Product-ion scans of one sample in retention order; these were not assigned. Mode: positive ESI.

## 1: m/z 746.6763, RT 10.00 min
(355.2949 4)
(384.3224 35)
(401.3508 29)
(412.3482 4)
(584.4935 3)
(665.5922 100)
(683.6078 27)
(684.6244 3)
(693.6219 7)
(693.6555 4)
(701.6159 57)
(711.5729 3)
(729.6575 4)
(746.6766 5)

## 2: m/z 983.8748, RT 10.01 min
(384.3262 20)
(401.3557 24)
(537.4370 2)
(665.5981 78)
(666.6152 5)
(683.6001 5)
(683.6241 3)
(947.8604 15)
(965.8152 2)
(965.8684 17)
(983.8696 100)

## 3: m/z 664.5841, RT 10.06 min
(298.2757 13)
(365.3609 12)
(381.3728 22)
(382.3856 15)
(435.3537 32)
(535.4826 14)
(628.5806 15)
(629.4786 20)
(646.5656 38)
(646.5850 66)
(646.6160 22)
(646.6411 25)
(647.6436 13)
(664.5892 100)

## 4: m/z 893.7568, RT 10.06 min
(163.1125 3)
(165.0918 12)
(429.3702 100)
(429.3944 15)
(429.4181 4)
(430.3904 4)
(447.3345 31)
(447.3528 25)
(447.3906 6)
(469.3319 14)
(469.3582 6)
(857.6952 5)

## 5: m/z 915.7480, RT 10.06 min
(165.0947 4)
(429.4034 3)
(469.3243 96)
(469.3603 100)
(469.3924 14)
(488.4408 5)
(862.6620 5)
(862.7533 5)
(893.6318 7)
(915.7589 35)

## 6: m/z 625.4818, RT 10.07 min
(133.1000 13)
(177.1244 12)
(301.1764 35)
(311.2533 15)
(337.2712 41)
(338.2736 11)
(572.4653 12)
(573.4738 17)
(589.5582 18)
(590.4802 55)
(590.4995 41)
(607.5543 21)
(607.5707 21)
(625.4774 100)

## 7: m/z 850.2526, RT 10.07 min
(223.0620 8)
(266.9990 15)
(281.0498 29)
(297.0807 7)
(341.0192 28)
(355.0691 100)
(371.1003 73)
(415.0398 8)
(429.0890 38)
(445.1201 38)
(503.1020 11)
(519.1301 7)
(815.2101 10)
(850.2546 16)

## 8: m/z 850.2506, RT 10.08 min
(223.0650 8)
(266.9991 13)
(281.0507 27)
(297.0843 10)
(341.0185 27)
(355.0710 100)
(371.1013 61)
(371.1291 6)
(429.0906 35)
(445.1206 37)
(503.1120 17)
(519.1391 11)
(815.2174 22)
(850.2551 50)

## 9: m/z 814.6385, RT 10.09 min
(73.0488 3)
(158.1492 3)
(341.0375 1)
(355.0725 3)
(355.0858 1)
(390.2401 5)
(740.5864 19)
(743.5391 4)
(770.6533 4)
(770.6709 6)
(814.6344 100)

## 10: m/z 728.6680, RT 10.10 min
(384.3240 31)
(384.3453 3)
(401.3486 27)
(429.3719 5)
(619.6198 8)
(647.6385 6)
(665.5931 100)
(669.6310 3)
(674.5963 4)
(683.6182 32)
(692.6249 5)
(710.5588 3)
(710.6069 8)
(728.6682 11)

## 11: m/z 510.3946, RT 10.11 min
(80.0518 14)
(95.0868 18)
(107.0509 19)
(133.0640 18)
(145.0647 35)
(163.0780 39)
(167.0673 11)
(181.0880 34)
(193.0840 13)
(431.3524 45)
(475.4504 18)
(492.4094 12)
(492.4657 100)
(492.4996 30)

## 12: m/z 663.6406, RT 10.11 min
(100.1135 8)
(363.3788 2)
(364.3579 9)
(381.3865 42)
(627.6574 2)
(645.5847 8)
(645.6346 100)
(646.6343 6)
(663.6378 36)

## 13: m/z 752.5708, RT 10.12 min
(231.1725 9)
(274.2541 15)
(275.2384 12)
(411.3624 19)
(423.3676 19)
(554.4993 24)
(572.4884 15)
(572.5114 48)
(699.5786 21)
(705.5840 100)
(705.6258 30)
(734.5486 76)
(735.5165 16)
(735.5912 14)

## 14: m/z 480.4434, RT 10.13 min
(81.0690 3)
(123.0789 4)
(161.0990 5)
(163.0734 11)
(179.1054 19)
(181.0878 10)
(197.1219 5)
(206.1856 100)
(207.1721 5)
(480.4473 4)

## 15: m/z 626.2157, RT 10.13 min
(281.0504 22)
(310.2793 19)
(311.2587 50)
(313.2759 26)
(329.2680 18)
(337.2738 50)
(355.0711 37)
(371.1027 17)
(573.4891 100)
(585.4039 26)
(590.5562 26)
(591.4631 15)
(591.4968 54)
(608.5554 42)

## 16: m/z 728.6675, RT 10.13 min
(367.3054 4)
(384.3281 46)
(401.3522 34)
(647.6089 2)
(665.5954 100)
(666.5920 4)
(675.5570 2)
(683.6030 36)
(683.6495 9)
(692.6017 3)
(692.6234 3)
(710.5816 3)
(710.6077 5)
(710.6456 4)

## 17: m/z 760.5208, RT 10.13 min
(201.1581 3)
(355.2914 4)
(384.3268 29)
(401.3537 26)
(431.3429 2)
(665.6000 100)
(665.6612 4)
(683.5844 8)
(683.6190 13)
(701.6115 51)
(725.5430 4)
(742.5161 3)
(760.5198 3)

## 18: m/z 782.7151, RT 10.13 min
(184.0732 12)
(384.3127 22)
(384.3303 29)
(401.3527 30)
(411.3634 7)
(523.4341 10)
(665.5954 100)
(683.5959 9)
(683.6211 21)
(724.6208 9)
(729.6214 25)
(747.6109 6)
(764.6688 6)
(765.5615 10)

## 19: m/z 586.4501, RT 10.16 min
(177.1139 10)
(191.1027 7)
(393.3552 12)
(411.3544 22)
(411.3882 9)
(429.3361 100)
(533.4316 8)
(550.4992 11)
(550.5365 11)
(551.4383 11)
(551.4558 19)
(568.4895 17)
(569.4111 27)
(586.4476 31)

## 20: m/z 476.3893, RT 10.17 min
(71.0860 6)
(80.0508 100)
(95.0855 3)
(121.0653 27)
(135.0779 2)
(147.0811 7)
(161.0963 4)
(165.1650 3)
(193.1936 3)
(243.1713 3)
(275.2832 6)
(299.2424 6)
(313.2461 4)
(397.3469 29)

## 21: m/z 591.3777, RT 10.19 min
(116.9675 17)
(134.9783 7)
(152.9880 3)
(163.1141 3)
(194.1163 3)
(195.0366 100)
(261.2216 4)
(277.2129 3)
(350.2318 5)
(373.1912 3)
(555.5189 10)
(573.4794 9)
(574.2844 7)
(574.4181 10)

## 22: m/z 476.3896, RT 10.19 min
(80.0501 100)
(81.0717 2)
(85.1081 4)
(111.1158 2)
(121.0652 28)
(133.0641 2)
(147.0812 4)
(159.0748 3)
(165.1715 2)
(243.1699 4)
(257.1900 3)
(275.2735 6)
(327.2812 3)
(397.3506 25)

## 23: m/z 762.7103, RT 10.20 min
(121.0651 16)
(135.0767 5)
(263.2879 4)
(275.2696 6)
(397.3463 100)
(401.3581 8)
(663.6314 10)
(666.6075 4)
(667.5862 7)
(667.6135 18)
(681.6116 7)
(685.6163 6)
(703.6166 7)
(703.6335 7)

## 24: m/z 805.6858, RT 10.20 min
(81.0695 4)
(83.0851 11)
(97.1010 3)
(121.0642 20)
(139.1471 4)
(165.1647 4)
(275.2740 7)
(313.2580 3)
(325.2415 4)
(396.3668 4)
(397.3450 100)
(407.3128 3)
(409.3484 75)
(805.6844 18)

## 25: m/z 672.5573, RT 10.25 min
(165.0907 39)
(372.3251 25)
(373.3316 27)
(384.3255 10)
(385.3305 13)
(389.3579 9)
(390.3541 10)
(427.3511 9)
(429.3659 18)
(609.4880 63)
(636.5687 8)
(636.5952 18)
(637.5261 10)
(654.5972 100)

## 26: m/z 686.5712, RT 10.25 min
(105.0706 8)
(165.0930 7)
(384.3301 12)
(385.3298 16)
(386.3412 31)
(387.3415 30)
(401.3499 7)
(402.3576 12)
(403.3690 12)
(404.3734 9)
(609.4845 16)
(668.6163 100)
(669.6039 4)
(669.6301 13)

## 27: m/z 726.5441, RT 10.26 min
(119.0839 16)
(292.2626 14)
(381.3727 18)
(528.4838 16)
(546.4940 30)
(645.6316 92)
(663.6327 26)
(681.4870 14)
(681.6475 100)
(681.6846 18)
(690.6136 31)
(691.5993 24)
(708.5460 20)
(708.6547 33)

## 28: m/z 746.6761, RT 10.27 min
(131.0865 3)
(355.3016 9)
(367.3000 3)
(384.3259 51)
(385.3220 3)
(401.3492 34)
(665.5950 100)
(665.6638 3)
(666.5895 4)
(683.6042 22)
(693.6438 4)
(701.6155 59)
(702.6495 4)
(746.6826 7)

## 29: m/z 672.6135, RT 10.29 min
(105.0681 5)
(133.0657 4)
(165.0893 11)
(282.2728 4)
(372.3245 13)
(373.3208 4)
(373.3376 4)
(387.3464 4)
(390.3432 4)
(401.3563 8)
(402.3510 5)
(618.5632 7)
(636.5922 60)
(654.5922 100)

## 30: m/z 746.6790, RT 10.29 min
(355.2983 4)
(367.3001 2)
(384.3271 37)
(401.3518 31)
(665.5980 100)
(666.5980 3)
(683.6036 23)
(693.6199 3)
(701.6185 59)
(711.5918 4)
(729.6459 3)
(746.6694 5)

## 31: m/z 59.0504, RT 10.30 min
(41.0427 11)
(42.0131 9)
(43.0205 100)

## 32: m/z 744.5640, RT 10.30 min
(276.2698 31)
(371.1055 12)
(384.3226 13)
(384.3324 13)
(386.3381 23)
(397.3444 16)
(401.3513 19)
(546.4858 43)
(564.5016 41)
(667.6090 100)
(685.5995 13)
(709.5640 42)
(726.5480 82)
(744.5547 66)

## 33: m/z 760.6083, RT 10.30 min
(286.2090 2)
(355.2963 3)
(384.3290 31)
(397.3435 2)
(401.3548 35)
(498.3735 3)
(498.3920 3)
(665.5969 100)
(683.5996 19)
(683.6557 5)
(701.5824 6)
(701.6154 47)
(701.6743 3)
(760.5972 63)

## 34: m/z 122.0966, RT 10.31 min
(41.0416 3)
(53.0407 5)
(65.0388 3)
(66.0469 6)
(77.0388 34)
(78.0381 6)
(79.0541 34)
(80.0499 4)
(81.0705 8)
(94.0635 4)
(106.0643 29)
(107.0733 19)
(120.0800 8)
(122.0949 100)

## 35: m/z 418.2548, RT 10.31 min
(46.0682 31)
(83.0502 11)
(101.0601 26)
(111.0426 35)
(129.0551 52)
(147.0653 9)
(183.0987 26)
(201.1130 100)
(311.1583 8)
(329.1511 13)
(329.1649 30)
(401.1959 24)
(401.2201 56)
(401.2369 14)

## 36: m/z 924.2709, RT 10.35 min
(207.0342 6)
(223.0639 8)
(266.9998 10)
(281.0471 25)
(341.0184 16)
(355.0702 100)
(371.1010 74)
(411.3681 10)
(429.0892 62)
(445.1180 35)
(503.1098 8)
(889.2047 7)
(889.2396 25)
(924.2675 73)

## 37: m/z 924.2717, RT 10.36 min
(147.0654 4)
(223.0636 8)
(267.0027 11)
(281.0511 17)
(297.0844 7)
(341.0169 17)
(355.0684 100)
(371.1024 73)
(411.3630 11)
(429.0885 69)
(445.1169 35)
(503.1140 5)
(889.2314 11)
(924.2696 58)

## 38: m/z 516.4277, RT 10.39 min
(57.0728 5)
(71.0862 18)
(85.1025 4)
(99.0795 41)
(136.1071 11)
(215.1260 94)
(236.2347 49)
(254.2428 6)
(383.3112 100)
(439.3588 35)
(439.3846 35)
(498.4597 37)
(516.4310 16)

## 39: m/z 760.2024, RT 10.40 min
(266.9966 5)
(281.0497 7)
(355.0708 14)
(355.3038 7)
(371.0968 7)
(384.3275 33)
(401.3533 26)
(429.0971 5)
(665.5999 100)
(680.5621 5)
(680.5922 7)
(683.6151 22)
(701.6180 59)
(742.6249 5)

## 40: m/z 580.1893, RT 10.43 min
(69.0718 11)
(109.0656 11)
(207.0329 3)
(207.0414 10)
(223.0668 33)
(281.0514 100)
(341.0271 4)
(503.1107 21)
(544.4788 11)
(545.4977 22)
(563.5324 16)

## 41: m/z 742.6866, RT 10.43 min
(384.3299 12)
(386.3425 16)
(411.3558 18)
(412.3634 14)
(647.6333 28)
(665.5924 32)
(665.6512 20)
(667.5891 18)
(683.6269 15)
(683.6641 22)
(685.6111 27)
(707.5455 13)
(725.6002 100)
(725.6467 24)

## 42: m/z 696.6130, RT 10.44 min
(109.0646 4)
(127.1083 3)
(264.2644 4)
(265.2457 8)
(282.2823 8)
(300.2839 7)
(351.3313 13)
(396.3366 4)
(420.3390 5)
(660.5852 39)
(660.6555 5)
(678.5409 5)
(678.6057 100)
(696.6108 53)

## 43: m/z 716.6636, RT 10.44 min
(282.2756 10)
(384.3256 31)
(386.3410 52)
(401.3511 29)
(403.3703 13)
(536.4974 33)
(554.5083 30)
(554.5425 8)
(663.5980 12)
(667.6149 100)
(667.6564 14)
(681.5791 16)
(685.6118 45)
(698.6380 9)

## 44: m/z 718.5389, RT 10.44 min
(184.0732 2)
(355.2985 5)
(384.3254 39)
(401.3527 33)
(665.5962 100)
(683.6042 19)
(701.6181 47)

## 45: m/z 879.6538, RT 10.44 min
(105.0717 6)
(116.9682 6)
(134.9795 6)
(195.0364 100)
(355.2980 7)
(384.3303 27)
(386.3406 83)
(401.3594 12)
(403.3638 6)
(451.2165 6)
(667.6191 49)
(685.5936 6)
(685.6358 15)
(861.6581 9)

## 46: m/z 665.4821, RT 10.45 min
(100.1118 7)
(362.1907 2)
(364.3578 6)
(366.3721 3)
(381.3827 25)
(383.3981 26)
(418.2460 5)
(474.3110 25)
(530.3722 18)
(586.4340 36)
(647.6388 100)

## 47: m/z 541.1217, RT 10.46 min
(147.0649 10)
(265.0168 7)
(281.0485 18)
(282.0528 5)
(283.0487 12)
(284.0505 9)
(285.0489 6)
(286.0516 4)
(326.9633 8)
(330.9628 3)
(420.0378 4)
(508.1056 7)
(524.1349 6)
(541.1188 100)

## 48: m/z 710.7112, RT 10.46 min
(100.1117 4)
(364.3625 5)
(366.3740 3)
(381.3864 13)
(383.4006 16)
(647.6403 100)
(648.6317 3)
(663.5625 3)
(665.6520 56)
(674.6014 2)

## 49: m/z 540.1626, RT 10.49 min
(147.0658 31)
(149.0621 19)
(265.0193 25)
(281.0521 63)
(282.0528 25)
(283.0501 100)
(284.0501 45)
(285.0481 54)
(326.9663 18)
(417.0355 14)
(419.0309 34)
(507.1014 53)
(523.1398 29)
(540.1653 43)

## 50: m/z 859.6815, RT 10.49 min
(116.9695 4)
(195.0357 28)
(269.2467 3)
(364.3518 4)
(366.3702 3)
(381.3707 4)
(381.3841 10)
(383.3979 13)
(629.6379 5)
(647.6467 100)
(665.6588 76)
(697.5792 3)
(724.5978 11)
(724.6281 11)

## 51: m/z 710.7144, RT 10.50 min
(100.1129 5)
(364.3593 8)
(366.3692 7)
(381.3837 19)
(383.3996 27)
(647.6423 100)
(665.6522 58)
(674.6807 2)

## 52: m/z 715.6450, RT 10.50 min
(262.2532 34)
(263.2591 17)
(276.2707 12)
(381.3812 12)
(383.4044 25)
(516.4794 14)
(517.4783 41)
(534.4956 10)
(535.4935 69)
(625.5582 18)
(643.5541 10)
(647.6487 22)
(697.5434 100)
(697.6494 9)

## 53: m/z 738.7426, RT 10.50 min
(74.0994 9)
(135.1165 2)
(366.3715 6)
(381.3814 14)
(383.4014 23)
(647.6379 79)
(647.6767 20)
(665.6533 75)
(721.5432 3)
(721.5837 3)
(736.5340 100)
(736.5747 3)

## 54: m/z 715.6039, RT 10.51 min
(262.2531 30)
(263.2562 23)
(276.2701 7)
(277.2723 5)
(505.4824 4)
(516.4750 6)
(517.4780 39)
(519.4987 8)
(534.4830 9)
(535.4935 41)
(625.5493 8)
(697.5374 100)
(698.5674 5)
(715.6072 7)

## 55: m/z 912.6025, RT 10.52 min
(231.1837 2)
(252.2353 3)
(276.2610 2)
(276.2775 2)
(341.2997 2)
(482.4695 3)
(546.4758 2)
(645.6189 2)
(726.6143 13)
(799.6295 3)
(859.6640 2)
(877.6452 3)
(895.6266 2)
(912.6016 100)

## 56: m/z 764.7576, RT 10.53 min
(364.3597 3)
(381.3720 8)
(381.3824 13)
(383.4048 5)
(397.3493 15)
(647.6396 100)
(648.6554 2)
(665.6351 21)
(665.6617 87)
(746.6812 4)

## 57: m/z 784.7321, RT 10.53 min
(100.1122 7)
(384.3126 10)
(384.3317 10)
(386.3392 33)
(401.3560 17)
(403.3719 17)
(586.5475 5)
(604.5536 5)
(667.6185 100)
(685.6258 54)
(766.5995 6)
(767.5273 5)
(767.5781 5)
(784.7319 52)

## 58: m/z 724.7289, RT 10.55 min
(355.3016 4)
(364.3554 3)
(366.3656 4)
(381.3861 14)
(383.4022 13)
(384.3231 14)
(401.3554 4)
(647.6443 100)
(665.5659 2)
(665.6529 73)
(666.6539 2)

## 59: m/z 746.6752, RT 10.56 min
(355.3001 7)
(381.3506 3)
(384.3251 46)
(387.3439 6)
(388.3517 3)
(401.3540 41)
(665.5921 100)
(669.6177 14)
(683.6047 21)
(693.6202 5)
(701.6132 66)
(711.6182 5)
(723.5976 70)
(746.6730 12)

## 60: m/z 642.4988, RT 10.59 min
(80.0512 6)
(276.2323 23)
(297.2001 3)
(318.2809 28)
(327.2875 2)
(339.2359 3)
(339.2536 2)
(360.3251 65)
(381.2894 6)
(521.4339 4)
(563.4586 100)
(624.5579 4)

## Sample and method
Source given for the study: unidentified soil organisms
Instrument: TripleTOF 5600
Study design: Untargeted metabolomics of soil samples was used to study how soil metabolites change under different nitrogen deposition conditions.
Material: soil
Method: positive mode, TripleTOF 5600
Dataset: Nitrogen deposition soil samples
Tags: untargeted soil metabolomics
